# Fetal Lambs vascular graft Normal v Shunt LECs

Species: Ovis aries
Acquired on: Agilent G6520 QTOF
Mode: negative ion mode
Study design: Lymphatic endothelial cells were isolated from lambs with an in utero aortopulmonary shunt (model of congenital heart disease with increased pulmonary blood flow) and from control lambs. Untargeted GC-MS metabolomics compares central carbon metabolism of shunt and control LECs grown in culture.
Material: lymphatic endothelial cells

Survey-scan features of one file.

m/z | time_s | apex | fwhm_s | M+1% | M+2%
158.919 | 153 | 1.5e3 | 18 | - | -
288.973 | 153 | 1.4e3 | 12 | - | -
432.908 | 153 | 1.3e3 | 15 | - | -
857.976 | 153 | 1.2e3 | 16 | - | -
183.005 | 153 | 1.1e3 | 6 | - | -
396.844 | 153 | 1.1e3 | 10 | - | -
211.136 | 153 | 1.0e3 | 6 | - | -
472.899 | 153 | 1.0e3 | 7 | - | -
299.196 | 153 | 1.0e3 | 6 | - | -
287.970 | 154 | 1.5e3 | 16 | - | -
436.877 | 154 | 1.2e3 | 7 | - | -
247.052 | 154 | 1.1e3 | 9 | - | -
500.943 | 154 | 1.0e3 | 10 | - | -
226.953 | 154 | 9.9e2 | 12 | - | -
129.055 | 154 | 9.2e2 | 15 | - | -
498.889 | 154 | 8.6e2 | 12 | - | -
125.096 | 154 | 8.0e2 | 15 | - | -
231.950 | 154 | 7.9e2 | 8 | - | -
468.889 | 155 | 1.6e3 | 20 | - | -
228.946 | 155 | 1.2e3 | 7 | - | -
563.556 | 155 | 1.1e3 | 8 | - | -
229.947 | 155 | 1.1e3 | 16 | - | -
504.946 | 155 | 1.0e3 | 16 | - | -
1042.033 | 155 | 1.0e3 | 18 | - | -
157.084 | 155 | 9.7e2 | 11 | - | -
502.953 | 155 | 9.6e2 | 12 | - | -
205.902 | 155 | 9.5e2 | 17 | - | -
215.037 | 155 | 9.4e2 | 14 | - | -
464.902 | 155 | 9.4e2 | 15 | - | -
357.259 | 155 | 8.7e2 | 16 | - | -
162.967 | 155 | 8.1e2 | 10 | - | -
187.095 | 156 | 1.4e3 | 14 | - | -
306.220 | 156 | 1.1e3 | 15 | - | -
326.187 | 156 | 1.1e3 | 19 | - | -
494.923 | 156 | 1.1e3 | 12 | - | -
999.924 | 156 | 1.0e3 | 16 | - | -
496.898 | 156 | 9.2e2 | 4 | - | -
691.976 | 157 | 1.5e3 | 100 | - | -
174.951 | 157 | 1.5e3 | 10 | - | -
363.008 | 157 | 1.4e3 | 16 | - | -
492.928 | 157 | 1.3e3 | 12 | - | -
292.201 | 157 | 1.1e3 | 16 | - | -
456.872 | 157 | 9.5e2 | 7 | - | -
392.841 | 157 | 9.3e2 | 6 | - | -
354.856 | 157 | 8.6e2 | 14 | - | -
333.012 | 157 | 8.5e2 | 6 | - | -
520.937 | 157 | 8.5e2 | 10 | - | -
321.217 | 158 | 1.4e3 | 9 | - | -
301.216 | 158 | 1.4e3 | 17 | - | -
184.963 | 158 | 1.4e3 | 23 | - | -
1006.019 | 158 | 1.3e3 | 21 | - | -
520.926 | 158 | 1.1e3 | 10 | - | -
185.151 | 158 | 1.0e3 | 27 | - | -
422.872 | 158 | 1.0e3 | 10 | - | -
755.984 | 158 | 9.1e2 | 16 | - | -
827.988 | 158 | 9.0e2 | 23 | - | -
340.963 | 158 | 9.0e2 | 13 | - | -
884.007 | 158 | 8.3e2 | 9 | - | -
486.947 | 158 | 7.9e2 | 11 | - | -
394.843 | 159 | 1.4e3 | 17 | - | -
203.905 | 159 | 1.3e3 | 15 | - | -
249.152 | 159 | 1.3e3 | 18 | - | -
430.920 | 159 | 1.2e3 | 7 | - | -
343.246 | 159 | 1.2e3 | 11 | - | -
269.245 | 159 | 1.2e3 | 33 | - | -
352.855 | 159 | 1.1e3 | 19 | - | -
162.913 | 159 | 1.1e3 | 14 | - | -
313.230 | 159 | 1.1e3 | 12 | - | -
222.925 | 159 | 1.0e3 | 14 | - | -
340.970 | 159 | 1.0e3 | 9 | - | -
490.942 | 159 | 1.0e3 | 16 | - | -
160.919 | 159 | 9.2e2 | 12 | - | -
388.831 | 159 | 8.8e2 | 15 | - | -
351.225 | 159 | 8.7e2 | 20 | - | -
160.916 | 160 | 1.2e3 | 17 | - | -
139.036 | 160 | 1.1e3 | 10 | - | -
187.099 | 161 | 1.4e3 | 6 | - | -
312.171 | 161 | 1.2e3 | 5 | - | -
462.906 | 161 | 1.2e3 | 18 | - | -
280.049 | 161 | 1.2e3 | 10 | - | -
229.950 | 161 | 1.1e3 | 13 | - | -
1036.072 | 161 | 1.1e3 | 15 | - | -
307.199 | 161 | 1.1e3 | 13 | - | -
476.912 | 161 | 1.1e3 | 14 | - | -
896.020 | 161 | 1.0e3 | 13 | - | -
110.976 | 161 | 9.9e2 | 14 | - | -
179.860 | 161 | 9.2e2 | 11 | - | -
262.933 | 161 | 9.2e2 | 17 | - | -
323.117 | 161 | 8.8e2 | 13 | - | -
452.881 | 161 | 8.0e2 | 6 | - | -
1058.038 | 162 | 1.2e3 | 13 | - | -
783.004 | 162 | 1.2e3 | 20 | - | -
416.890 | 162 | 1.1e3 | 5 | - | -
1001.921 | 162 | 1.1e3 | 14 | - | -
335.223 | 162 | 9.4e2 | 17 | - | -
1022.062 | 162 | 8.8e2 | 23 | - | -
207.135 | 162 | 8.4e2 | 17 | - | -
440.855 | 163 | 9.7e2 | 9 | - | -
458.925 | 163 | 8.9e2 | 26 | - | -
944.941 | 164 | 1.4e3 | 6 | - | -
